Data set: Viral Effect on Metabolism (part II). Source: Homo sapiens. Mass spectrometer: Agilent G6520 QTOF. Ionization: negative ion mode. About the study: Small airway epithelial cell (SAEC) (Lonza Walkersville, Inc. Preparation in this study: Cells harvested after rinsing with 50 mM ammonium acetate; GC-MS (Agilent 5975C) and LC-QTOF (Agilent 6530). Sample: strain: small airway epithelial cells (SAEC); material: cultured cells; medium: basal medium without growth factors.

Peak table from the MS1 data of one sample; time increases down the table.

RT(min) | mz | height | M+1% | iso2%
4.26 | 250.018 | 1.5e3 | - | -
4.26 | 291.100 | 1.4e3 | - | -
4.26 | 599.247 | 1.1e3 | - | -
4.26 | 152.037 | 1.1e3 | - | -
4.26 | 388.815 | 1.0e3 | - | -
4.28 | 293.177 | 2.4e3 | - | -
4.28 | 295.126 | 2.1e3 | - | -
4.28 | 291.103 | 1.5e3 | - | -
4.28 | 116.960 | 1.1e3 | - | -
4.30 | 619.230 | 2.6e3 | - | -
4.30 | 562.172 | 1.2e3 | - | -
4.31 | 598.248 | 3.1e3 | - | -
4.31 | 314.104 | 2.7e3 | - | -
4.31 | 202.054 | 2.1e3 | - | -
4.31 | 635.204 | 1.3e3 | - | -
4.33 | 249.034 | 2.3e3 | - | -
4.33 | 273.105 | 1.2e3 | - | -
4.33 | 794.944 | 1.0e3 | - | -
4.35 | 297.146 | 2.5e3 | - | -
4.35 | 330.142 | 2.5e3 | - | -
4.35 | 257.171 | 1.3e3 | - | -
4.35 | 984.996 | 1.0e3 | - | -
4.35 | 347.010 | 1.0e3 | - | -
4.36 | 381.082 | 3.1e3 | - | -
4.36 | 461.196 | 2.5e3 | - | -
4.36 | 171.009 | 1.1e3 | - | -
4.38 | 197.154 | 1.5e3 | - | -
4.38 | 383.064 | 1.2e3 | - | -
4.38 | 498.143 | 1.0e3 | - | -
4.41 | 244.138 | 3.4e3 | - | -
4.41 | 844.267 | 3.1e3 | - | -
4.41 | 337.239 | 2.7e3 | 27 | -
4.41 | 355.155 | 1.3e3 | - | -
4.41 | 586.254 | 1.2e3 | - | -
4.43 | 613.221 | 3.4e3 | - | -
4.43 | 267.161 | 2.9e3 | - | -
4.43 | 249.031 | 2.4e3 | - | -
4.45 | 561.165 | 3.1e3 | - | -
4.45 | 344.129 | 2.9e3 | - | -
4.45 | 406.111 | 1.7e3 | - | -
4.45 | 318.113 | 1.4e3 | - | -
4.45 | 706.994 | 1.1e3 | - | -
4.45 | 1037.073 | 1.1e3 | - | -
4.46 | 211.065 | 2.5e3 | - | -
4.46 | 309.171 | 2.1e3 | - | -
4.46 | 339.198 | 1.0e3 | - | -
4.50 | 271.226 | 2.6e3 | 23 | -
4.50 | 529.163 | 1.1e3 | - | -
4.50 | 338.247 | 1.0e3 | - | -
4.51 | 150.042 | 3.2e3 | - | -
4.51 | 373.174 | 2.9e3 | 21 | -
4.51 | 472.184 | 2.2e3 | - | -
4.51 | 839.261 | 1.6e3 | - | -
4.51 | 132.999 | 1.2e3 | - | -
4.51 | 388.815 | 1.0e3 | - | -
4.53 | 225.080 | 2.8e3 | - | -
4.53 | 860.242 | 1.8e3 | - | -
4.55 | 744.169 | 1.2e3 | - | -
4.55 | 287.101 | 9.9e2 | - | -
4.56 | 846.278 | 1.0e3 | - | -
4.58 | 492.158 | 1.7e3 | - | -
4.58 | 183.019 | 1.1e3 | - | -
4.60 | 174.057 | 1.0e3 | - | -
4.61 | 540.183 | 2.1e3 | - | -
4.61 | 692.214 | 1.1e3 | 44 | -
4.63 | 499.147 | 1.6e3 | - | -
4.63 | 311.164 | 1.4e3 | - | -
4.65 | 845.274 | 2.0e3 | - | -
4.65 | 172.142 | 1.8e3 | - | -
4.65 | 261.059 | 1.4e3 | - | -
4.65 | 383.070 | 1.4e3 | - | -
4.65 | 1107.262 | 1.1e3 | - | -
4.66 | 1091.286 | 1.1e3 | - | -
4.66 | 133.001 | 1.0e3 | - | -
4.68 | 457.174 | 2.9e3 | - | -
4.68 | 757.156 | 2.2e3 | 34 | 60
4.68 | 387.113 | 1.8e3 | - | -
4.68 | 1150.423 | 1.4e3 | - | -
4.71 | 483.132 | 2.5e3 | - | -
4.71 | 499.138 | 1.8e3 | - | -
4.71 | 424.112 | 1.5e3 | - | -
4.71 | 1033.328 | 1.4e3 | - | -
4.71 | 562.168 | 1.3e3 | - | -
4.71 | 257.235 | 9.9e2 | - | -
4.73 | 744.175 | 1.6e3 | - | -
4.73 | 388.116 | 1.1e3 | - | -
4.73 | 318.105 | 1.0e3 | - | -
4.75 | 691.210 | 2.9e3 | - | -
4.75 | 1063.296 | 2.8e3 | 46 | 27
4.75 | 1047.322 | 2.1e3 | - | -
4.75 | 383.064 | 1.8e3 | - | -
4.76 | 708.216 | 1.2e3 | - | -
4.78 | 820.270 | 2.1e3 | - | -
4.78 | 173.117 | 1.4e3 | - | -
4.78 | 763.163 | 1.2e3 | - | -
4.78 | 598.212 | 1.1e3 | - | -
4.78 | 558.219 | 1.1e3 | - | -
4.80 | 415.039 | 1.4e3 | - | -
4.80 | 461.041 | 1.4e3 | - | -
4.80 | 173.120 | 1.2e3 | - | -
4.80 | 1071.309 | 1.1e3 | - | -
4.81 | 478.153 | 2.2e3 | 26 | -
4.81 | 439.080 | 1.6e3 | - | -
4.81 | 765.190 | 1.3e3 | - | -
4.81 | 268.154 | 1.1e3 | - | -
4.85 | 230.987 | 3.1e3 | - | -
4.85 | 180.060 | 2.1e3 | - | -
4.88 | 344.121 | 2.7e3 | - | -
4.88 | 453.091 | 1.8e3 | - | -
4.88 | 269.247 | 1.3e3 | - | -
4.88 | 529.165 | 1.0e3 | - | -
4.90 | 1154.722 | 2.9e3 | - | -
4.90 | 471.170 | 2.1e3 | - | -
4.90 | 527.139 | 1.1e3 | - | -
4.91 | 471.173 | 2.1e3 | - | -
4.91 | 528.166 | 1.4e3 | - | -
4.91 | 222.134 | 1.3e3 | - | -
4.93 | 365.100 | 2.0e3 | - | -
4.93 | 201.037 | 1.8e3 | - | -
4.95 | 115.064 | 3.2e3 | - | -
4.95 | 539.139 | 2.2e3 | - | -
4.95 | 194.056 | 1.9e3 | - | -
4.95 | 480.969 | 1.4e3 | - | -
4.95 | 164.187 | 1.1e3 | - | -
4.95 | 421.046 | 1.1e3 | - | -
4.96 | 326.126 | 1.3e3 | - | -
4.96 | 1155.727 | 1.1e3 | - | -
4.96 | 581.365 | 1.0e3 | - | -
4.98 | 567.180 | 2.8e3 | 28 | -
5.00 | 490.160 | 2.6e3 | 36 | -
5.00 | 376.143 | 2.1e3 | - | -
5.00 | 794.949 | 2.1e3 | - | -
5.00 | 365.107 | 1.9e3 | - | -
5.00 | 351.093 | 1.3e3 | - | -
5.00 | 154.049 | 1.3e3 | - | -
5.00 | 334.142 | 1.0e3 | - | -
5.00 | 583.154 | 9.9e2 | - | -
5.01 | 130.066 | 3.3e3 | - | -
5.01 | 171.007 | 3.0e3 | - | -
5.01 | 352.083 | 1.4e3 | - | -
5.01 | 226.071 | 1.3e3 | - | -
5.01 | 344.981 | 1.3e3 | - | -
5.01 | 432.146 | 1.2e3 | - | -
5.01 | 390.153 | 1.2e3 | - | -
5.01 | 383.137 | 1.1e3 | - | -
5.01 | 580.963 | 1.0e3 | - | -
5.03 | 318.097 | 3.1e3 | - | -
5.03 | 1149.687 | 1.1e3 | 67 | -
5.03 | 183.012 | 1.0e3 | - | -
5.05 | 242.080 | 2.6e3 | - | -
5.05 | 234.049 | 1.4e3 | - | -
5.05 | 311.168 | 1.3e3 | - | -
5.06 | 205.075 | 2.0e3 | - | -
5.06 | 345.090 | 1.8e3 | - | -
5.08 | 429.163 | 3.0e3 | - | -
5.08 | 119.136 | 1.4e3 | - | -
5.08 | 192.070 | 1.0e3 | - | -
5.08 | 151.040 | 1.0e3 | - | -
5.10 | 870.621 | 2.3e3 | 49 | 31
5.10 | 374.125 | 1.9e3 | - | -
5.10 | 868.604 | 1.8e3 | 45 | -
5.10 | 744.952 | 1.7e3 | - | -
5.10 | 694.955 | 1.7e3 | - | -
5.10 | 325.183 | 1.4e3 | - | -
5.10 | 1168.703 | 1.4e3 | 102 | -
5.10 | 132.997 | 1.2e3 | - | -
5.10 | 871.621 | 1.2e3 | 62 | -
5.10 | 388.132 | 1.0e3 | - | -
5.11 | 360.116 | 2.7e3 | - | -
5.11 | 261.051 | 2.7e3 | - | -
5.11 | 866.587 | 1.5e3 | 52 | -
5.13 | 621.304 | 2.1e3 | - | -
5.13 | 394.975 | 1.9e3 | - | -
5.13 | 864.571 | 1.4e3 | 63 | -
5.13 | 265.050 | 1.4e3 | - | -
5.13 | 188.037 | 1.3e3 | - | -
5.13 | 430.164 | 1.1e3 | - | -
5.15 | 171.102 | 3.4e3 | - | -
5.15 | 444.971 | 1.7e3 | - | -
5.15 | 372.109 | 1.3e3 | - | -
5.15 | 291.100 | 1.3e3 | - | -
5.15 | 347.011 | 1.1e3 | - | -
5.16 | 61.989 | 3.1e3 | - | -
5.16 | 1167.699 | 2.2e3 | - | -
5.16 | 142.066 | 1.8e3 | - | -
5.16 | 594.962 | 1.7e3 | - | -
5.16 | 862.554 | 1.3e3 | 60 | -
5.16 | 271.025 | 1.0e3 | - | -
5.16 | 416.266 | 9.9e2 | - | -
5.18 | 644.958 | 1.9e3 | - | -
5.18 | 301.067 | 1.2e3 | - | -
5.18 | 530.964 | 1.2e3 | - | -
5.20 | 263.043 | 1.7e3 | - | -
5.20 | 364.092 | 1.0e3 | - | -
5.21 | 230.990 | 2.8e3 | - | -
5.21 | 844.946 | 1.9e3 | - | -
5.21 | 234.047 | 1.2e3 | - | -
5.21 | 194.987 | 1.2e3 | - | -
5.23 | 430.974 | 1.8e3 | - | -
5.23 | 287.102 | 1.1e3 | - | -
